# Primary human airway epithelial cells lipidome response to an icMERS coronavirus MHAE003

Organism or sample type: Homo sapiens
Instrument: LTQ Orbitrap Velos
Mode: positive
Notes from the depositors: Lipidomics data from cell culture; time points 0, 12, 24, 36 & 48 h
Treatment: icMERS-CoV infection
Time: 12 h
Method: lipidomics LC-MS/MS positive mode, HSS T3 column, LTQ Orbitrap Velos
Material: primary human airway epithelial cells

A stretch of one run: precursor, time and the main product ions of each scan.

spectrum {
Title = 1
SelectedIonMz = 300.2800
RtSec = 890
m/e & relative abundance \\
300.2772 & 100.0 \\
140.1434 & 50.6 \\
263.7331 & 15.8 \\
264.2335 & 2.2 \\
141.1465 & 1.8 \\
291.7626 & 1.2 \\
244.2162 & 1.1 \\
}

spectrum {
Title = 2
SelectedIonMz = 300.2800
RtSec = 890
m/e & relative abundance \\
140.1605 & 100.0 \\
264.0099 & 52.1 \\
292.2847 & 19.8 \\
141.0877 & 11.2 \\
264.9423 & 10.8 \\
}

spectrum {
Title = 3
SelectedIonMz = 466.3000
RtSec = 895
m/e & relative abundance \\
408.4213 & 100.0 \\
448.4721 & 14.2 \\
449.3600 & 5.7 \\
421.4693 & 3.4 \\
403.4675 & 3.0 \\
}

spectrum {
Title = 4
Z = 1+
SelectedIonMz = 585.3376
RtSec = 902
m/e & relative abundance \\
371.3838 & 100.0 \\
216.2048 & 53.4 \\
538.5680 & 10.6 \\
372.1091 & 10.6 \\
298.3178 & 8.3 \\
216.8249 & 7.8 \\
453.4887 & 6.7 \\
567.5981 & 5.6 \\
331.3889 & 4.8 \\
416.3619 & 3.8 \\
}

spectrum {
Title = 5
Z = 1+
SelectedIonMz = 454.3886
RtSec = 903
m/e & relative abundance \\
436.5362 & 100.0 \\
401.4279 & 29.0 \\
437.4233 & 7.4 \\
418.5099 & 4.9 \\
409.4195 & 3.4 \\
419.4785 & 3.2 \\
391.3946 & 2.0 \\
}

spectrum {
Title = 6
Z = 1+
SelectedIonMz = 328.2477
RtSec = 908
m/e & relative abundance \\
310.3386 & 100.0 \\
311.3319 & 76.9 \\
255.2531 & 45.3 \\
140.1511 & 14.2 \\
100.0987 & 11.5 \\
272.3046 & 8.9 \\
292.3348 & 8.1 \\
293.3101 & 4.4 \\
256.2989 & 3.8 \\
230.2878 & 3.6 \\
}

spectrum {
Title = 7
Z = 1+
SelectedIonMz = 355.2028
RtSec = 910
m/e & relative abundance \\
287.2027 & 100.0 \\
299.2715 & 35.4 \\
231.2087 & 22.7 \\
337.3381 & 5.9 \\
281.2483 & 2.7 \\
}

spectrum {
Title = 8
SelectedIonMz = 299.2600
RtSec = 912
m/e & relative abundance \\
282.3228 & 100.0 \\
281.2830 & 59.8 \\
199.1028 & 39.7 \\
271.3257 & 28.1 \\
243.1755 & 20.8 \\
257.3044 & 15.6 \\
149.1524 & 14.5 \\
239.2166 & 12.5 \\
215.1477 & 8.5 \\
283.2842 & 6.0 \\
}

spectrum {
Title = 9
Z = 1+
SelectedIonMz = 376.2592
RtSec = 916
m/e & relative abundance \\
358.4206 & 100.0 \\
293.3099 & 18.4 \\
359.3876 & 11.6 \\
98.1020 & 8.0 \\
340.3825 & 6.7 \\
331.3685 & 5.2 \\
313.3867 & 2.5 \\
330.3060 & 2.5 \\
}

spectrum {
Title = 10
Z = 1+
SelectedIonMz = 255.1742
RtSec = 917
m/e & relative abundance \\
195.1778 & 100.0 \\
237.2988 & 74.4 \\
219.2603 & 14.5 \\
238.2793 & 5.2 \\
209.2178 & 4.8 \\
195.9067 & 4.4 \\
197.2279 & 4.3 \\
199.2199 & 3.0 \\
213.2286 & 2.7 \\
193.2220 & 2.2 \\
}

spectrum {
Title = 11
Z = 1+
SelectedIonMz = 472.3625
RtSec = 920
m/e & relative abundance \\
427.4995 & 100.0 \\
428.4648 & 58.1 \\
315.3447 & 35.7 \\
316.3368 & 14.0 \\
417.4291 & 8.1 \\
429.1029 & 4.0 \\
}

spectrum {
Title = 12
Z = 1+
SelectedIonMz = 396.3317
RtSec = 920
m/e & relative abundance \\
133.0859 & 100.0 \\
340.1750 & 39.7 \\
149.0598 & 39.6 \\
239.1487 & 29.5 \\
177.1123 & 24.2 \\
326.1622 & 24.0 \\
150.0629 & 22.1 \\
379.3043 & 18.1 \\
241.1409 & 15.3 \\
151.0966 & 10.2 \\
}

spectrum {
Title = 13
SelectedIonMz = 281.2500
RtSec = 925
m/e & relative abundance \\
207.2247 & 100.0 \\
165.1917 & 77.3 \\
137.1726 & 72.2 \\
155.1451 & 41.3 \\
183.2095 & 38.0 \\
246.2878 & 34.5 \\
121.1601 & 29.9 \\
206.2642 & 18.5 \\
159.2049 & 17.7 \\
}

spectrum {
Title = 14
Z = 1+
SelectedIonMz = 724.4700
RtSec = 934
m/e & relative abundance \\
706.6710 & 100.0 \\
277.3467 & 30.9 \\
278.3480 & 30.3 \\
235.2066 & 30.1 \\
707.6763 & 25.7 \\
594.5474 & 24.0 \\
322.3935 & 17.6 \\
279.2769 & 16.7 \\
236.2045 & 15.5 \\
321.3864 & 14.6 \\
}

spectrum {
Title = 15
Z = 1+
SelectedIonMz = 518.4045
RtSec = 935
m/e & relative abundance \\
363.3837 & 100.0 \\
364.3679 & 47.5 \\
390.4712 & 45.7 \\
389.4131 & 23.3 \\
500.5023 & 15.3 \\
444.5258 & 10.3 \\
446.4860 & 8.1 \\
462.4852 & 7.2 \\
503.4488 & 6.0 \\
379.3946 & 5.4 \\
}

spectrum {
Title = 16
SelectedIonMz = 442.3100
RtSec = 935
m/e & relative abundance \\
379.4571 & 100.0 \\
397.3651 & 66.5 \\
425.4589 & 33.3 \\
355.4229 & 13.1 \\
384.4163 & 7.9 \\
386.4599 & 6.4 \\
426.7856 & 5.3 \\
381.6629 & 5.3 \\
212.2505 & 4.7 \\
385.2216 & 4.2 \\
}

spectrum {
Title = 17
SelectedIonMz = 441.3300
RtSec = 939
m/e & relative abundance \\
423.4671 & 100.0 \\
424.5197 & 33.8 \\
378.4140 & 23.8 \\
385.3896 & 21.0 \\
422.7251 & 18.0 \\
395.4163 & 13.0 \\
406.4197 & 12.9 \\
309.3747 & 11.7 \\
383.4616 & 9.5 \\
409.4607 & 8.5 \\
}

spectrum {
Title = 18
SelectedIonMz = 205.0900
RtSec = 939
m/e & relative abundance \\
149.1711 & 100.0 \\
187.2284 & 74.7 \\
121.1094 & 34.2 \\
135.9467 & 20.8 \\
147.1721 & 12.8 \\
176.2011 & 5.2 \\
175.1410 & 4.6 \\
123.1288 & 2.9 \\
187.9721 & 2.3 \\
}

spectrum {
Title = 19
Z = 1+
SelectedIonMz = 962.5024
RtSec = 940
m/e & relative abundance \\
777.6373 & 100.0 \\
493.4155 & 70.1 \\
945.9558 & 24.8 \\
945.3262 & 12.3 \\
209.2410 & 7.8 \\
944.2725 & 6.4 \\
737.6315 & 5.5 \\
901.3379 & 5.5 \\
920.9836 & 3.4 \\
931.0740 & 3.1 \\
}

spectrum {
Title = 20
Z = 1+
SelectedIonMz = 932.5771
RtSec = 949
m/e & relative abundance \\
227.2316 & 100.0 \\
915.7742 & 42.2 \\
227.9196 & 10.3 \\
359.2740 & 5.1 \\
235.1397 & 4.1 \\
914.5228 & 3.8 \\
487.3923 & 3.0 \\
531.5579 & 3.0 \\
689.5380 & 2.9 \\
271.3219 & 2.5 \\
}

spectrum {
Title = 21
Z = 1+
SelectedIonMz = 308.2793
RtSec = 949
m/e & relative abundance \\
109.0612 & 100.0 \\
289.3286 & 80.9 \\
207.2594 & 71.7 \\
168.2091 & 64.0 \\
167.2040 & 50.3 \\
121.0806 & 50.1 \\
184.1637 & 43.8 \\
258.8903 & 43.4 \\
136.1647 & 37.2 \\
186.2284 & 33.5 \\
}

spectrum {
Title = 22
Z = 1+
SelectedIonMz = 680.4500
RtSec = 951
m/e & relative abundance \\
662.6191 & 100.0 \\
235.1768 & 38.9 \\
550.4516 & 38.8 \\
278.2696 & 37.7 \\
663.5818 & 37.4 \\
277.2876 & 31.0 \\
322.3185 & 25.4 \\
279.2306 & 22.3 \\
321.3026 & 20.0 \\
236.1536 & 19.1 \\
}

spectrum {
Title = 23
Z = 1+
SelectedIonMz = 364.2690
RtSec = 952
m/e & relative abundance \\
319.3263 & 100.0 \\
346.3689 & 26.0 \\
263.2451 & 14.1 \\
347.3379 & 7.6 \\
320.1684 & 4.0 \\
328.3863 & 2.5 \\
307.3585 & 2.4 \\
308.3176 & 2.0 \\
}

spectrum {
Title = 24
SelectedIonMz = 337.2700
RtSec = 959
m/e & relative abundance \\
281.2875 & 100.0 \\
301.3644 & 50.4 \\
292.3592 & 35.4 \\
209.2573 & 15.4 \\
263.3226 & 12.7 \\
277.3095 & 11.4 \\
151.1754 & 11.1 \\
149.1761 & 10.9 \\
249.2960 & 10.4 \\
193.2184 & 10.3 \\
}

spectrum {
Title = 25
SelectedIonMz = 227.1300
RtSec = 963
m/e & relative abundance \\
165.1450 & 100.0 \\
209.2034 & 45.4 \\
133.1473 & 33.0 \\
191.2339 & 10.3 \\
139.1060 & 10.0 \\
89.1145 & 9.7 \\
121.1397 & 6.0 \\
183.1728 & 4.9 \\
165.9236 & 4.4 \\
163.1826 & 3.5 \\
}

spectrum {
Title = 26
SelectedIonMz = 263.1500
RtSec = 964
m/e & relative abundance \\
245.3012 & 100.0 \\
207.2071 & 27.6 \\
245.9076 & 10.9 \\
123.1528 & 9.6 \\
149.1590 & 7.7 \\
189.2068 & 7.6 \\
179.2149 & 7.5 \\
203.2589 & 5.6 \\
109.1465 & 5.4 \\
177.1981 & 5.3 \\
}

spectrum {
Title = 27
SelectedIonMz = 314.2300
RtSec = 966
m/e & relative abundance \\
296.2947 & 100.0 \\
149.0597 & 25.2 \\
150.0632 & 12.9 \\
165.1637 & 5.5 \\
271.2827 & 5.3 \\
296.2599 & 4.4 \\
123.1166 & 4.4 \\
300.2628 & 4.1 \\
95.0854 & 3.3 \\
109.1010 & 2.5 \\
}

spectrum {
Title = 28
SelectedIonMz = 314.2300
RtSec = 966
m/e & relative abundance \\
296.3488 & 100.0 \\
297.2729 & 49.4 \\
269.3169 & 3.4 \\
183.8842 & 3.1 \\
279.3078 & 3.1 \\
185.1285 & 2.9 \\
192.1983 & 2.7 \\
149.1471 & 2.6 \\
298.0646 & 2.3 \\
}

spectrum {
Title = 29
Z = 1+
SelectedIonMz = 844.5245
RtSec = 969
m/e & relative abundance \\
227.2472 & 100.0 \\
827.7117 & 38.6 \\
227.9065 & 10.1 \\
659.8728 & 9.5 \\
487.4418 & 5.8 \\
531.4720 & 4.9 \\
826.6387 & 4.7 \\
235.2163 & 2.8 \\
732.8718 & 2.3 \\
601.5635 & 2.3 \\
}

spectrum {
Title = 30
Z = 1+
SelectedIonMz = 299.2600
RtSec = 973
m/e & relative abundance \\
282.3180 & 100.0 \\
281.3046 & 96.9 \\
215.1933 & 17.7 \\
225.2711 & 11.1 \\
121.1489 & 10.4 \\
149.1977 & 7.0 \\
213.2386 & 6.8 \\
226.1274 & 6.4 \\
194.1169 & 5.4 \\
179.1805 & 4.8 \\
}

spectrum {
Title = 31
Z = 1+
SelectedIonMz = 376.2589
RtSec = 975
m/e & relative abundance \\
358.4110 & 100.0 \\
293.3247 & 43.9 \\
359.3576 & 20.2 \\
302.3532 & 20.0 \\
320.1958 & 14.1 \\
313.3909 & 6.9 \\
234.1701 & 6.3 \\
317.3498 & 6.1 \\
316.3282 & 5.9 \\
299.3116 & 3.8 \\
}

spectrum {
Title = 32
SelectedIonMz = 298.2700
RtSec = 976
m/e & relative abundance \\
200.1123 & 100.0 \\
211.2272 & 16.6 \\
264.2010 & 15.6 \\
97.0987 & 13.0 \\
254.2684 & 11.5 \\
180.1350 & 10.8 \\
241.7767 & 6.5 \\
169.2191 & 6.5 \\
170.0521 & 6.3 \\
155.1733 & 6.0 \\
}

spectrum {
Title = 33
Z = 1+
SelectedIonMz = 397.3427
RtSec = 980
m/e & relative abundance \\
379.4472 & 100.0 \\
365.3472 & 24.4 \\
275.2477 & 15.9 \\
341.3941 & 11.3 \\
351.3607 & 11.3 \\
337.3877 & 10.1 \\
149.1398 & 10.1 \\
323.3716 & 6.1 \\
352.4131 & 4.7 \\
309.3318 & 3.9 \\
}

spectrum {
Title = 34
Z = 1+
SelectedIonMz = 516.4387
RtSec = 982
m/e & relative abundance \\
404.4611 & 100.0 \\
471.5091 & 70.2 \\
377.4445 & 50.7 \\
359.3303 & 37.5 \\
457.4266 & 35.0 \\
498.4810 & 14.8 \\
499.5229 & 11.7 \\
507.7688 & 8.4 \\
387.3687 & 7.3 \\
453.4781 & 5.8 \\
}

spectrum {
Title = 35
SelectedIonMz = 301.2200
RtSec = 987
m/e & relative abundance \\
245.3006 & 100.0 \\
201.2112 & 96.6 \\
264.0313 & 96.2 \\
135.1333 & 89.7 \\
149.1317 & 83.2 \\
273.3382 & 69.5 \\
125.1637 & 69.1 \\
227.2201 & 66.5 \\
203.1724 & 64.9 \\
292.1454 & 56.9 \\
}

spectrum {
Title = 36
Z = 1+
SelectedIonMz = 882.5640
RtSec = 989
m/e & relative abundance \\
750.7714 & 100.0 \\
581.6176 & 76.4 \\
467.5387 & 41.8 \\
385.4560 & 40.4 \\
668.6633 & 37.7 \\
699.6392 & 35.8 \\
499.4855 & 33.5 \\
298.3481 & 24.4 \\
585.6241 & 21.3 \\
731.7007 & 19.2 \\
}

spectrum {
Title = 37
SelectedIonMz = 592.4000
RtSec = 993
m/e & relative abundance \\
462.3542 & 100.0 \\
574.5482 & 83.8 \\
575.5251 & 82.2 \\
463.3870 & 69.4 \\
461.3420 & 34.3 \\
278.3098 & 33.6 \\
235.1794 & 33.2 \\
322.3331 & 32.1 \\
277.2954 & 27.8 \\
279.2571 & 25.4 \\
}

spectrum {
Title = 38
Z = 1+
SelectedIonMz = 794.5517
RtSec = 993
m/e & relative abundance \\
647.4289 & 100.0 \\
563.3706 & 68.3 \\
665.4388 & 19.0 \\
581.3817 & 8.5 \\
629.4182 & 5.7 \\
591.3655 & 2.1 \\
}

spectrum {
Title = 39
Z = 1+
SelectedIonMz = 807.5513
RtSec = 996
m/e & relative abundance \\
647.4286 & 100.0 \\
563.3701 & 31.5 \\
665.4382 & 26.2 \\
731.4849 & 15.3 \\
749.4973 & 11.6 \\
581.3810 & 5.3 \\
591.3655 & 4.7 \\
629.4171 & 3.3 \\
675.4207 & 3.0 \\
807.5522 & 2.2 \\
}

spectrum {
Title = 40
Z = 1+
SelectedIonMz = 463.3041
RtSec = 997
m/e & relative abundance \\
405.4004 & 100.0 \\
445.4927 & 72.0 \\
446.3327 & 49.5 \\
370.8608 & 34.9 \\
444.4933 & 21.6 \\
454.8583 & 14.2 \\
403.3969 & 10.4 \\
417.4145 & 9.8 \\
406.4425 & 8.9 \\
427.4590 & 7.7 \\
}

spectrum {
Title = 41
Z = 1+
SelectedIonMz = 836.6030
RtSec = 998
m/e & relative abundance \\
647.4286 & 100.0 \\
563.3702 & 48.7 \\
665.4384 & 22.1 \\
731.4855 & 11.0 \\
749.4976 & 8.7 \\
581.3815 & 7.1 \\
629.4171 & 4.2 \\
591.3657 & 4.1 \\
496.2407 & 2.2 \\
}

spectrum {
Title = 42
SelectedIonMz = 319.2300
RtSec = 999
m/e & relative abundance \\
301.3730 & 100.0 \\
217.2709 & 23.2 \\
135.1291 & 11.0 \\
263.3033 & 5.8 \\
231.2426 & 5.6 \\
149.1832 & 4.8 \\
302.3028 & 4.2 \\
283.3249 & 4.1 \\
165.1567 & 3.2 \\
277.2842 & 3.1 \\
}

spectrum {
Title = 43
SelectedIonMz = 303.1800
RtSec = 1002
m/e & relative abundance \\
285.3033 & 100.0 \\
246.9999 & 69.2 \\
219.1964 & 46.2 \\
257.2925 & 32.5 \\
190.8391 & 20.2 \\
220.1185 & 19.5 \\
135.1125 & 18.4 \\
201.2117 & 14.5 \\
163.1506 & 9.1 \\
177.1920 & 8.6 \\
}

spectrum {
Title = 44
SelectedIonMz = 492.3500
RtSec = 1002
m/e & relative abundance \\
363.2743 & 100.0 \\
364.2777 & 55.6 \\
418.2224 & 25.0 \\
303.1812 & 8.3 \\
474.2855 & 7.3 \\
379.2687 & 7.3 \\
380.2757 & 6.9 \\
393.3222 & 6.6 \\
362.1604 & 5.7 \\
405.2505 & 5.6 \\
}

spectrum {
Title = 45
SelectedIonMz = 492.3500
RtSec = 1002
m/e & relative abundance \\
363.4099 & 100.0 \\
405.3592 & 54.2 \\
474.4791 & 37.9 \\
364.4133 & 31.6 \\
379.4088 & 17.8 \\
380.3999 & 10.6 \\
473.4666 & 8.3 \\
436.3792 & 6.4 \\
418.3769 & 6.2 \\
393.4863 & 5.4 \\
}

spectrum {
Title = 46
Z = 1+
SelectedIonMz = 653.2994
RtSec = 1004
m/e & relative abundance \\
597.4045 & 100.0 \\
541.3806 & 17.8 \\
579.3987 & 8.9 \\
635.3981 & 6.1 \\
540.7627 & 2.6 \\
598.2706 & 2.4 \\
}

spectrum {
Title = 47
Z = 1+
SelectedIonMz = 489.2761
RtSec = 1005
m/e & relative abundance \\
471.4578 & 100.0 \\
433.4015 & 17.9 \\
472.4188 & 8.3 \\
415.3968 & 6.9 \\
311.3129 & 6.4 \\
387.4235 & 2.9 \\
431.5135 & 2.4 \\
376.3971 & 2.3 \\
377.4131 & 2.2 \\
432.6675 & 2.2 \\
}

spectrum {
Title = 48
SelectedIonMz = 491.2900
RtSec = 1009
m/e & relative abundance \\
417.2189 & 100.0 \\
361.1566 & 75.5 \\
363.2742 & 27.3 \\
305.0938 & 16.1 \\
363.1718 & 12.5 \\
473.2818 & 7.4 \\
319.1096 & 6.7 \\
307.1093 & 6.2 \\
136.0525 & 4.9 \\
375.1721 & 3.8 \\
}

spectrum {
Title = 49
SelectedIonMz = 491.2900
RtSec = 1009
m/e & relative abundance \\
473.4666 & 100.0 \\
417.3860 & 27.0 \\
435.3924 & 24.2 \\
363.4450 & 14.4 \\
474.1995 & 7.3 \\
472.8621 & 6.5 \\
419.4225 & 4.1 \\
}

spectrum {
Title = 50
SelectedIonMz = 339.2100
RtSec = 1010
m/e & relative abundance \\
283.1458 & 100.0 \\
339.2112 & 15.7 \\
321.2787 & 13.0 \\
217.1223 & 10.8 \\
227.0833 & 4.5 \\
109.1012 & 4.3 \\
151.1481 & 3.6 \\
303.2683 & 2.9 \\
123.1169 & 2.6 \\
149.0600 & 2.1 \\
}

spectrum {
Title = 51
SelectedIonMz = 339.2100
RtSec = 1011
m/e & relative abundance \\
283.3007 & 100.0 \\
283.9928 & 13.1 \\
151.1936 & 2.5 \\
}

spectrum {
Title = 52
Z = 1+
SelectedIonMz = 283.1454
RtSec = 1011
m/e & relative abundance \\
265.3044 & 100.0 \\
227.1610 & 52.8 \\
247.2808 & 40.6 \\
123.1135 & 9.1 \\
109.1480 & 8.2 \\
137.1714 & 7.6 \\
151.1689 & 7.3 \\
248.2891 & 5.8 \\
177.2083 & 5.3 \\
141.0825 & 4.2 \\
}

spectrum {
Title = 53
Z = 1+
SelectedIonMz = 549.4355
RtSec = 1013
m/e & relative abundance \\
549.4366 & 100.0 \\
437.3108 & 72.6 \\
103.0391 & 24.2 \\
395.3129 & 7.2 \\
104.0424 & 6.1 \\
105.0432 & 4.8 \\
283.1875 & 4.5 \\
278.2196 & 3.4 \\
165.0911 & 3.3 \\
121.0649 & 2.9 \\
}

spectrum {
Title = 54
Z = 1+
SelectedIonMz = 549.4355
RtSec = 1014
m/e & relative abundance \\
437.4948 & 100.0 \\
419.4199 & 20.1 \\
531.5714 & 18.4 \\
418.4431 & 9.3 \\
438.1146 & 6.7 \\
532.5516 & 6.7 \\
420.4241 & 5.6 \\
235.1684 & 2.8 \\
236.2302 & 2.8 \\
237.2531 & 2.6 \\
}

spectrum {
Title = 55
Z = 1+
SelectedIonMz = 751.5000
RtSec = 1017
m/e & relative abundance \\
649.4337 & 100.0 \\
667.4445 & 23.3 \\
648.4304 & 23.2 \\
733.4907 & 21.0 \\
565.3757 & 10.5 \\
593.3713 & 9.1 \\
564.3726 & 7.7 \\
677.4276 & 7.5 \\
666.4424 & 6.6 \\
751.5019 & 5.6 \\
}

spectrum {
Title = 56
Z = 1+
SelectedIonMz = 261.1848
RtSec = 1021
m/e & relative abundance \\
163.2042 & 100.0 \\
149.1007 & 65.5 \\
135.1220 & 48.3 \\
205.2545 & 43.3 \\
191.2446 & 36.4 \\
201.2593 & 11.1 \\
187.2161 & 7.9 \\
175.1926 & 6.2 \\
219.2535 & 5.0 \\
215.2155 & 4.6 \\
}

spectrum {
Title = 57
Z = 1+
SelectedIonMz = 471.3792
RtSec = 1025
m/e & relative abundance \\
453.4417 & 100.0 \\
454.4475 & 44.1 \\
415.2859 & 35.8 \\
408.4646 & 19.4 \\
413.4626 & 16.3 \\
425.3638 & 14.1 \\
435.5278 & 12.4 \\
462.3861 & 12.1 \\
426.4338 & 12.1 \\
452.5053 & 11.4 \\
}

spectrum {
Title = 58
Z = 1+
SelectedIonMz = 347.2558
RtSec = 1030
m/e & relative abundance \\
315.3619 & 100.0 \\
329.3771 & 73.6 \\
245.2770 & 13.5 \\
291.2626 & 10.8 \\
277.2827 & 10.1 \\
316.2276 & 7.4 \\
151.1722 & 7.1 \\
149.1467 & 6.9 \\
311.3578 & 6.8 \\
225.2581 & 6.8 \\
}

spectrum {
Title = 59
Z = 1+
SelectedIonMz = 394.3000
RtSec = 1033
m/e & relative abundance \\
205.1224 & 100.0 \\
140.1433 & 6.6 \\
149.0596 & 5.8 \\
376.2982 & 4.9 \\
338.1979 & 4.0 \\
123.1167 & 3.7 \\
177.1275 & 3.1 \\
109.1014 & 2.8 \\
310.2014 & 2.8 \\
375.2863 & 2.7 \\
}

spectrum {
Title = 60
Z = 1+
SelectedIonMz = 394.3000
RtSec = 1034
m/e & relative abundance \\
205.2024 & 100.0 \\
377.4503 & 33.4 \\
205.8574 & 11.9 \\
349.4089 & 2.1 \\
}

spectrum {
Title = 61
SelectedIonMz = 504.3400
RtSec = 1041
m/e & relative abundance \\
374.3324 & 100.0 \\
373.3526 & 45.1 \\
486.4107 & 39.9 \\
375.3026 & 31.5 \\
487.4441 & 12.3 \\
235.2079 & 5.9 \\
210.2082 & 5.7 \\
209.2031 & 5.6 \\
236.2177 & 4.4 \\
322.3759 & 4.3 \\
}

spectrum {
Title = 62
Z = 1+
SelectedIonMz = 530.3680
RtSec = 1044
m/e & relative abundance \\
373.3282 & 100.0 \\
485.5450 & 89.6 \\
404.3978 & 41.4 \\
512.5811 & 34.3 \\
403.3284 & 21.2 \\
336.3448 & 18.2 \\
359.3367 & 13.5 \\
513.5155 & 12.9 \\
486.4930 & 11.4 \\
209.2677 & 10.6 \\
}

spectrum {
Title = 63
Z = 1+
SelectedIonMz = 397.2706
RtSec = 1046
m/e & relative abundance \\
379.4164 & 100.0 \\
275.3241 & 35.1 \\
341.2532 & 35.0 \\
271.2509 & 29.6 \\
337.3662 & 16.0 \\
378.4392 & 15.4 \\
323.3601 & 11.2 \\
361.4221 & 9.3 \\
149.1381 & 9.1 \\
351.3772 & 8.6 \\
}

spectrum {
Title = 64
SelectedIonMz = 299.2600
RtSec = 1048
m/e & relative abundance \\
281.3359 & 100.0 \\
282.3282 & 67.3 \\
243.2185 & 12.0 \\
229.1765 & 9.1 \\
241.2713 & 8.3 \\
257.2819 & 7.9 \\
149.1341 & 5.2 \\
163.1607 & 4.8 \\
187.1584 & 4.7 \\
203.2250 & 4.1 \\
}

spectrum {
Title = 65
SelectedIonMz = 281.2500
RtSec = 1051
m/e & relative abundance \\
123.1516 & 100.0 \\
207.2457 & 80.2 \\
165.1861 & 78.5 \\
246.2892 & 71.8 \\
137.1458 & 57.2 \\
197.2509 & 57.0 \\
151.1960 & 46.9 \\
221.2416 & 45.8 \\
135.1057 & 41.5 \\
149.1770 & 37.8 \\
}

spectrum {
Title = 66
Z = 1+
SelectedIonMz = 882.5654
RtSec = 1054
m/e & relative abundance \\
467.4648 & 100.0 \\
782.7783 & 90.8 \\
581.5366 & 78.3 \\
668.6410 & 69.8 \\
298.3047 & 63.3 \\
499.4637 & 43.0 \\
865.8843 & 32.7 \\
864.8544 & 19.5 \\
750.6665 & 13.9 \\
385.4615 & 11.4 \\
}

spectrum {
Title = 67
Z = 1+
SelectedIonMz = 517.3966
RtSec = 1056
m/e & relative abundance \\
431.3368 & 100.0 \\
517.3976 & 89.8 \\
487.3993 & 11.2 \\
461.3348 & 10.4 \\
363.2743 & 10.1 \\
388.2819 & 7.1 \\
364.2818 & 3.4 \\
444.3446 & 3.2 \\
390.2973 & 3.2 \\
362.2668 & 2.6 \\
}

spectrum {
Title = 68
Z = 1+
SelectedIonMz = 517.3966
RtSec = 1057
m/e & relative abundance \\
431.4576 & 100.0 \\
487.5399 & 45.6 \\
364.3794 & 27.3 \\
461.4300 & 23.2 \\
499.5018 & 7.4 \\
362.3595 & 6.0 \\
390.4418 & 5.3 \\
432.1472 & 5.2 \\
430.6599 & 4.8 \\
363.3933 & 4.0 \\
}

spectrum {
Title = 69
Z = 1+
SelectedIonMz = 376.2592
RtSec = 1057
m/e & relative abundance \\
358.3433 & 100.0 \\
293.2969 & 36.7 \\
302.2645 & 17.2 \\
357.3953 & 14.2 \\
359.2529 & 13.8 \\
344.3705 & 7.4 \\
330.3268 & 6.4 \\
292.3571 & 6.1 \\
319.2658 & 5.9 \\
318.3254 & 5.9 \\
}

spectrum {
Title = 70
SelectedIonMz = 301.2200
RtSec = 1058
m/e & relative abundance \\
149.1385 & 100.0 \\
273.3184 & 90.4 \\
264.1995 & 88.5 \\
231.2502 & 79.7 \\
292.2706 & 62.3 \\
227.2464 & 55.7 \\
243.3017 & 48.1 \\
257.3089 & 43.5 \\
215.2379 & 32.6 \\
177.2131 & 24.7 \\
}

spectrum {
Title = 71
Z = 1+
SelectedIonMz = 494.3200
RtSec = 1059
m/e & relative abundance \\
476.4682 & 100.0 \\
381.4259 & 52.6 \\
380.4406 & 26.1 \\
184.1226 & 22.4 \\
382.3979 & 9.5 \\
477.3656 & 6.6 \\
475.5588 & 3.5 \\
}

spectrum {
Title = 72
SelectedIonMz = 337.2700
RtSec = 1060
m/e & relative abundance \\
209.2666 & 100.0 \\
137.1560 & 92.3 \\
295.3600 & 66.6 \\
225.1696 & 60.9 \\
135.0562 & 53.4 \\
207.2216 & 51.1 \\
223.2535 & 50.9 \\
121.1222 & 40.0 \\
307.2724 & 35.6 \\
189.2359 & 34.4 \\
}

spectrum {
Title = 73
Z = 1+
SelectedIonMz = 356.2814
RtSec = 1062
m/e & relative abundance \\
268.3119 & 100.0 \\
268.9680 & 11.5 \\
}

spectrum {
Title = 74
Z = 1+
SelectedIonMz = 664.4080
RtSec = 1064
m/e & relative abundance \\
615.4670 & 100.0 \\
608.6038 & 38.3 \\
157.0856 & 31.3 \\
271.1512 & 24.3 \\
607.6633 & 11.4 \\
552.5356 & 9.7 \\
551.5640 & 9.1 \\
646.7084 & 4.7 \\
229.1301 & 4.5 \\
573.4772 & 3.6 \\
}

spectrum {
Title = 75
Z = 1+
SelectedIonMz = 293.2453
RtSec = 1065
m/e & relative abundance \\
275.3379 & 100.0 \\
221.2581 & 20.2 \\
257.2812 & 15.0 \\
237.3018 & 12.5 \\
191.2433 & 10.0 \\
123.0854 & 9.5 \\
195.1981 & 8.9 \\
251.2535 & 8.8 \\
276.3261 & 7.5 \\
153.1340 & 7.0 \\
}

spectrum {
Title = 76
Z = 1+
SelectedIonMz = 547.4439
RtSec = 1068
m/e & relative abundance \\
547.4443 & 100.0 \\
461.3834 & 90.6 \\
349.2585 & 45.6 \\
435.3195 & 21.0 \\
393.3211 & 9.7 \\
444.3810 & 3.2 \\
434.3728 & 2.8 \\
474.3910 & 2.6 \\
379.2569 & 2.6 \\
281.1950 & 2.4 \\
}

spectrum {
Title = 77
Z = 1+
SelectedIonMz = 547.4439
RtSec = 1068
m/e & relative abundance \\
461.5028 & 100.0 \\
435.4622 & 42.3 \\
349.3695 & 24.6 \\
530.5190 & 11.5 \\
529.5812 & 6.8 \\
462.1280 & 5.5 \\
517.5797 & 4.5 \\
394.4520 & 3.2 \\
282.2676 & 3.2 \\
460.7210 & 2.6 \\
}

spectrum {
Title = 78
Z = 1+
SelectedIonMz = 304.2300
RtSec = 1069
m/e & relative abundance \\
304.2268 & 100.0 \\
286.2166 & 75.1 \\
246.1851 & 2.6 \\
191.1438 & 1.7 \\
}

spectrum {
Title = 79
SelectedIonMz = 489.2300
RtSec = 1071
m/e & relative abundance \\
383.2977 & 100.0 \\
369.3331 & 74.7 \\
293.2067 & 66.9 \\
471.5279 & 63.8 \\
105.1141 & 38.8 \\
229.2268 & 36.6 \\
119.0762 & 25.6 \\
265.2492 & 24.2 \\
377.4121 & 20.8 \\
233.2372 & 20.3 \\
}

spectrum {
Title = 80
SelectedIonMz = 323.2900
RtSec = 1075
m/e & relative abundance \\
306.0894 & 100.0 \\
209.2683 & 84.1 \\
267.2766 & 74.0 \\
201.2195 & 65.5 \\
109.1301 & 62.8 \\
177.2075 & 43.8 \\
165.1724 & 37.2 \\
181.2060 & 34.3 \\
151.1960 & 34.0 \\
239.2947 & 32.8 \\
}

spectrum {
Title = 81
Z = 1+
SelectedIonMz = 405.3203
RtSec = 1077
m/e & relative abundance \\
251.3105 & 100.0 \\
387.4533 & 51.0 \\
333.3583 & 30.3 \\
390.4158 & 26.6 \\
331.3813 & 20.1 \\
303.2765 & 10.5 \\
347.3926 & 9.3 \\
388.4350 & 8.8 \\
279.2394 & 8.1 \\
375.4065 & 6.5 \\
}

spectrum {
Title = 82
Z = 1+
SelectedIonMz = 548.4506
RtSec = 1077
m/e & relative abundance \\
548.4523 & 100.0 \\
436.3272 & 14.1 \\
437.3312 & 9.0 \\
394.3269 & 8.8 \\
393.3211 & 7.2 \\
281.1961 & 4.1 \\
395.3331 & 2.1 \\
282.2017 & 1.6 \\
184.0734 & 1.2 \\
476.4091 & 0.7 \\
}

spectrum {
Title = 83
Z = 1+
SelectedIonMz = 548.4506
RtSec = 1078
m/e & relative abundance \\
436.5323 & 100.0 \\
437.5244 & 41.6 \\
282.3552 & 4.8 \\
540.7198 & 2.7 \\
531.5692 & 2.0 \\
}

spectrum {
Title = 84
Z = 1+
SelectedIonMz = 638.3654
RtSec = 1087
m/e & relative abundance \\
509.3415 & 100.0 \\
621.5545 & 64.6 \\
283.1404 & 45.4 \\
277.2793 & 36.0 \\
151.0340 & 27.6 \\
321.3124 & 25.2 \\
620.6816 & 24.1 \\
327.1625 & 17.7 \\
165.1195 & 14.5 \\
209.1118 & 14.2 \\
}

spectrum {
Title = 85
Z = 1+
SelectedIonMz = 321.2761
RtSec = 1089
m/e & relative abundance \\
209.1869 & 100.0 \\
303.3082 & 29.4 \\
209.8500 & 11.1 \\
149.1452 & 4.0 \\
263.3181 & 3.1 \\
265.2561 & 2.8 \\
285.3521 & 2.8 \\
237.2919 & 2.5 \\
123.1161 & 2.3 \\
279.3094 & 2.2 \\
}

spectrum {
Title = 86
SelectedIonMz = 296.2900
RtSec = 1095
m/e & relative abundance \\
226.2816 & 100.0 \\
278.3431 & 88.3 \\
170.2106 & 62.5 \\
111.1342 & 54.7 \\
156.1976 & 30.2 \\
142.1382 & 22.5 \\
213.0948 & 14.0 \\
128.0969 & 11.4 \\
241.0548 & 8.6 \\
238.1701 & 5.1 \\
}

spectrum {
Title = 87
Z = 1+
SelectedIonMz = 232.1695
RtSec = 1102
m/e & relative abundance \\
215.2476 & 100.0 \\
158.0787 & 95.5 \\
190.1497 & 59.3 \\
150.0342 & 41.0 \\
183.9353 & 33.3 \\
161.1870 & 31.6 \\
204.2598 & 15.8 \\
187.2204 & 15.5 \\
98.0261 & 14.4 \\
114.1167 & 13.4 \\
}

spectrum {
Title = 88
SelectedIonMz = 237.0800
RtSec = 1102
m/e & relative abundance \\
195.0362 & 100.0 \\
116.9681 & 52.0 \\
237.0836 & 12.2 \\
134.9786 & 7.4 \\
152.9891 & 2.0 \\
}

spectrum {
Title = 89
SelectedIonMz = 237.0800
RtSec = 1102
m/e & relative abundance \\
195.1268 & 100.0 \\
140.1826 & 5.7 \\
177.1815 & 5.2 \\
180.2233 & 4.0 \\
135.1052 & 4.0 \\
181.1949 & 3.6 \\
153.1095 & 3.3 \\
163.1901 & 2.4 \\
}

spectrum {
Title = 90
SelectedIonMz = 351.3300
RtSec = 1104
m/e & relative abundance \\
333.3879 & 100.0 \\
191.2196 & 16.5 \\
315.3936 & 16.2 \\
109.1054 & 10.5 \\
351.3309 & 9.1 \\
123.1298 & 7.0 \\
295.3474 & 5.4 \\
149.1324 & 4.8 \\
334.3661 & 4.4 \\
137.1568 & 4.1 \\
}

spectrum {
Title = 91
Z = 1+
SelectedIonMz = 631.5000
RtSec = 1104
m/e & relative abundance \\
631.5012 & 100.0 \\
545.4413 & 16.5 \\
519.3765 & 15.8 \\
477.3785 & 14.3 \\
433.3160 & 9.1 \\
140.1435 & 5.0 \\
365.2537 & 2.8 \\
616.4784 & 2.1 \\
559.4565 & 1.7 \\
459.3690 & 1.6 \\
}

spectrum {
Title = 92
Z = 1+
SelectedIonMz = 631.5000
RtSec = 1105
m/e & relative abundance \\
519.5870 & 100.0 \\
545.6140 & 78.1 \\
433.4874 & 25.7 \\
477.5504 & 19.7 \\
518.6718 & 12.1 \\
616.6818 & 6.5 \\
558.6446 & 5.8 \\
575.7315 & 4.7 \\
559.6627 & 4.1 \\
613.6664 & 3.9 \\
}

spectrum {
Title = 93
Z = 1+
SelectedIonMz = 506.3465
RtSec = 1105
m/e & relative abundance \\
365.2687 & 100.0 \\
265.1800 & 54.5 \\
394.3284 & 33.7 \\
135.0804 & 20.0 \\
255.1931 & 4.6 \\
209.1169 & 4.0 \\
367.3170 & 3.8 \\
131.1065 & 3.7 \\
95.0858 & 3.6 \\
255.2318 & 2.6 \\
}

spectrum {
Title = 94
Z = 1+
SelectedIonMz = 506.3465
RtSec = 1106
m/e & relative abundance \\
365.3760 & 100.0 \\
489.4795 & 84.9 \\
394.4386 & 18.8 \\
497.4620 & 3.4 \\
367.4311 & 3.0 \\
366.2816 & 2.8 \\
265.2686 & 2.4 \\
498.0789 & 2.1 \\
487.7570 & 2.0 \\
}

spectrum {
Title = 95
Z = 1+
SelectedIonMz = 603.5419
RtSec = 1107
m/e & relative abundance \\
603.5438 & 100.0 \\
140.1434 & 75.3 \\
491.4186 & 40.9 \\
379.2929 & 18.6 \\
464.4071 & 14.5 \\
352.2818 & 7.0 \\
240.1570 & 6.2 \\
}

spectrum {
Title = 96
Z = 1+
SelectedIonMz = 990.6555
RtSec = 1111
m/e & relative abundance \\
973.9077 & 100.0 \\
973.2938 & 13.8 \\
974.5713 & 5.4 \\
719.5898 & 3.5 \\
929.8885 & 3.0 \\
387.4025 & 2.7 \\
}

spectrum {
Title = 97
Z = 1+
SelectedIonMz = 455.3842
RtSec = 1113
m/e & relative abundance \\
437.4488 & 100.0 \\
410.4734 & 50.2 \\
438.5192 & 38.6 \\
395.4652 & 32.6 \\
409.4922 & 22.4 \\
381.4176 & 19.5 \\
399.3765 & 18.2 \\
397.4032 & 12.7 \\
323.3680 & 11.3 \\
419.4605 & 10.9 \\
}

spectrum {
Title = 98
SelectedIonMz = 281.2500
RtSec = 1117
m/e & relative abundance \\
169.1188 & 100.0 \\
123.1636 & 99.3 \\
207.2495 & 96.4 \\
211.1889 & 72.8 \\
153.1730 & 63.2 \\
135.1272 & 58.5 \\
125.1315 & 56.7 \\
185.1471 & 49.5 \\
141.1795 & 45.6 \\
121.1587 & 39.5 \\
}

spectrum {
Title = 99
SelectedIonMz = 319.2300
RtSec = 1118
m/e & relative abundance \\
149.1443 & 100.0 \\
302.0173 & 61.8 \\
197.2149 & 47.8 \\
137.1816 & 30.3 \\
135.1282 & 29.0 \\
165.1127 & 20.1 \\
263.3265 & 19.2 \\
207.2456 & 17.2 \\
219.2215 & 9.7 \\
193.2469 & 8.3 \\
}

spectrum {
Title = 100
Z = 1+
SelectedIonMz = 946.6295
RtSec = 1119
m/e & relative abundance \\
929.9070 & 100.0 \\
255.3219 & 36.1 \\
929.2804 & 12.5 \\
675.5976 & 3.1 \\
256.0325 & 2.8 \\
387.3577 & 2.3 \\
}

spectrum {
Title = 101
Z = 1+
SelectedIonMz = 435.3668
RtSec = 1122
m/e & relative abundance \\
379.3015 & 100.0 \\
417.4912 & 75.8 \\
375.4340 & 13.3 \\
377.4297 & 10.1 \\
169.2031 & 9.9 \\
361.3517 & 7.2 \\
420.5141 & 6.2 \\
250.2776 & 5.6 \\
333.3758 & 5.2 \\
138.1350 & 4.7 \\
}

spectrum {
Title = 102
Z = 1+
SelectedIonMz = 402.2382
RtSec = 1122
m/e & relative abundance \\
318.3043 & 100.0 \\
384.4606 & 69.4 \\
383.3995 & 43.3 \\
385.3374 & 27.7 \\
357.4380 & 19.6 \\
339.3998 & 18.0 \\
344.4267 & 8.3 \\
356.3499 & 7.5 \\
367.4002 & 7.1 \\
269.1851 & 6.2 \\
}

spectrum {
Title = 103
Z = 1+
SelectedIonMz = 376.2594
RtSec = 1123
m/e & relative abundance \\
358.4129 & 100.0 \\
293.2965 & 29.7 \\
359.4233 & 13.9 \\
302.2710 & 10.3 \\
291.3005 & 9.5 \\
330.2717 & 8.4 \\
357.4316 & 7.1 \\
331.3735 & 6.3 \\
209.2634 & 5.2 \\
367.8448 & 4.0 \\
}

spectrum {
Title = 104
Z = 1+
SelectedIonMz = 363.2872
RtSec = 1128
m/e & relative abundance \\
307.3353 & 100.0 \\
346.4088 & 73.2 \\
303.3768 & 58.7 \\
149.1029 & 52.9 \\
265.3307 & 46.2 \\
241.2878 & 44.8 \\
321.4002 & 43.9 \\
289.3285 & 42.0 \\
195.2330 & 35.1 \\
304.3740 & 21.7 \\
}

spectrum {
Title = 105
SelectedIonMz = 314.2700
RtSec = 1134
m/e & relative abundance \\
258.2538 & 100.0 \\
264.1087 & 16.7 \\
270.2890 & 15.0 \\
240.2878 & 14.4 \\
242.1474 & 14.3 \\
228.8987 & 14.3 \\
267.2996 & 14.1 \\
226.2401 & 13.6 \\
251.2963 & 13.1 \\
243.2454 & 10.6 \\
}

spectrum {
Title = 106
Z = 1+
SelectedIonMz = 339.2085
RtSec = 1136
m/e & relative abundance \\
321.3297 & 100.0 \\
283.1957 & 18.8 \\
303.3547 & 11.8 \\
269.2284 & 7.0 \\
293.3209 & 6.5 \\
149.0721 & 6.1 \\
163.1524 & 5.7 \\
322.2346 & 5.1 \\
281.3228 & 4.7 \\
279.3019 & 4.7 \\
}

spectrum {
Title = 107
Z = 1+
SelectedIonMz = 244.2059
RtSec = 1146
m/e & relative abundance \\
227.2534 & 100.0 \\
188.1097 & 21.2 \\
188.8708 & 5.2 \\
214.2396 & 5.1 \\
128.1275 & 4.4 \\
210.7949 & 4.2 \\
124.0872 & 3.4 \\
187.0958 & 3.2 \\
209.9974 & 2.5 \\
173.0870 & 2.3 \\
}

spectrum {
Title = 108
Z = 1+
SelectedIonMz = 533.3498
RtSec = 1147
m/e & relative abundance \\
515.5844 & 100.0 \\
436.7582 & 31.9 \\
475.5418 & 31.1 \\
392.8100 & 21.6 \\
516.5040 & 21.4 \\
514.6034 & 18.4 \\
488.5100 & 14.7 \\
454.0924 & 13.8 \\
508.0455 & 13.5 \\
349.1129 & 13.4 \\
}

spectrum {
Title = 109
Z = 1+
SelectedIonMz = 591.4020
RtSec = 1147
m/e & relative abundance \\
533.4368 & 100.0 \\
479.5533 & 14.2 \\
478.5251 & 13.2 \\
573.5625 & 12.1 \\
574.5909 & 8.4 \\
489.5681 & 3.9 \\
531.5749 & 2.8 \\
534.1660 & 2.8 \\
572.6149 & 2.5 \\
488.4877 & 2.5 \\
}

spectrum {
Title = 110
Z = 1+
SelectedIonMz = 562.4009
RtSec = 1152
m/e & relative abundance \\
544.6299 & 100.0 \\
553.3718 & 61.0 \\
545.5820 & 39.4 \\
543.6095 & 32.4 \\
504.6114 & 17.6 \\
450.5493 & 17.4 \\
449.5282 & 14.7 \\
418.3765 & 14.4 \\
554.1024 & 14.0 \\
475.4646 & 11.1 \\
}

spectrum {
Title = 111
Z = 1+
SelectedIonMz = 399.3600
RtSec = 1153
m/e & relative abundance \\
299.2679 & 100.0 \\
381.4380 & 81.0 \\
255.2508 & 17.8 \\
199.1191 & 14.9 \\
353.4303 & 12.4 \\
357.4360 & 11.5 \\
297.1952 & 10.4 \\
343.3119 & 10.3 \\
341.4037 & 9.7 \\
339.3329 & 8.6 \\
}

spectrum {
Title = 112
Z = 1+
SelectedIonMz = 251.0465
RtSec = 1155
m/e & relative abundance \\
233.2297 & 100.0 \\
154.1859 & 30.1 \\
232.2834 & 11.2 \\
109.1310 & 11.2 \\
191.2235 & 10.8 \\
215.2328 & 9.3 \\
163.1873 & 8.0 \\
139.1648 & 7.7 \\
234.1591 & 7.6 \\
175.1266 & 7.5 \\
}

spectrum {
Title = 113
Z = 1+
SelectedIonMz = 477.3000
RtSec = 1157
m/e & relative abundance \\
421.3586 & 100.0 \\
420.4076 & 39.3 \\
459.4766 & 13.9 \\
365.2552 & 8.9 \\
419.4548 & 8.2 \\
364.3027 & 6.2 \\
458.5112 & 3.6 \\
}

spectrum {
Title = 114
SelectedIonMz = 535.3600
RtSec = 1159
m/e & relative abundance \\
475.3768 & 100.0 \\
517.5331 & 32.5 \\
423.5201 & 10.1 \\
476.3833 & 7.4 \\
477.4286 & 7.1 \\
516.5789 & 6.4 \\
490.5430 & 4.9 \\
479.3573 & 4.7 \\
518.5427 & 4.5 \\
419.2828 & 4.4 \\
}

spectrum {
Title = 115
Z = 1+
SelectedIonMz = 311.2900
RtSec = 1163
m/e & relative abundance \\
151.1460 & 100.0 \\
293.3343 & 51.4 \\
109.1210 & 49.3 \\
165.2162 & 42.3 \\
191.2131 & 29.2 \\
179.2201 & 22.9 \\
137.1701 & 22.7 \\
95.1336 & 22.5 \\
233.2587 & 20.0 \\
127.1226 & 15.4 \\
}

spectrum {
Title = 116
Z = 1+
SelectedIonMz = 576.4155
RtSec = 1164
m/e & relative abundance \\
464.4930 & 100.0 \\
558.5842 & 84.9 \\
463.5059 & 54.9 \\
559.5148 & 54.6 \\
391.4284 & 45.1 \\
477.4734 & 43.6 \\
548.6787 & 23.0 \\
557.6027 & 18.6 \\
476.5255 & 18.2 \\
475.5001 & 17.2 \\
}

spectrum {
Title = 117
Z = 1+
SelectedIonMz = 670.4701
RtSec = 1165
m/e & relative abundance \\
196.1804 & 100.0 \\
195.0807 & 66.7 \\
653.5892 & 35.7 \\
652.8211 & 26.9 \\
622.5187 & 24.6 \\
557.5865 & 16.9 \\
610.5707 & 16.2 \\
558.6306 & 14.5 \\
652.1241 & 13.7 \\
614.5014 & 13.5 \\
}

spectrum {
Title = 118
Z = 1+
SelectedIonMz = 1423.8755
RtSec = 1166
m/e & relative abundance \\
1268.6858 & 100.0 \\
1297.3429 & 83.4 \\
1263.4464 & 77.8 \\
363.1544 & 71.7 \\
586.9310 & 65.1 \\
1309.8579 & 62.2 \\
496.6916 & 61.5 \\
432.4759 & 59.9 \\
1094.7158 & 59.9 \\
252.0518 & 56.7 \\
}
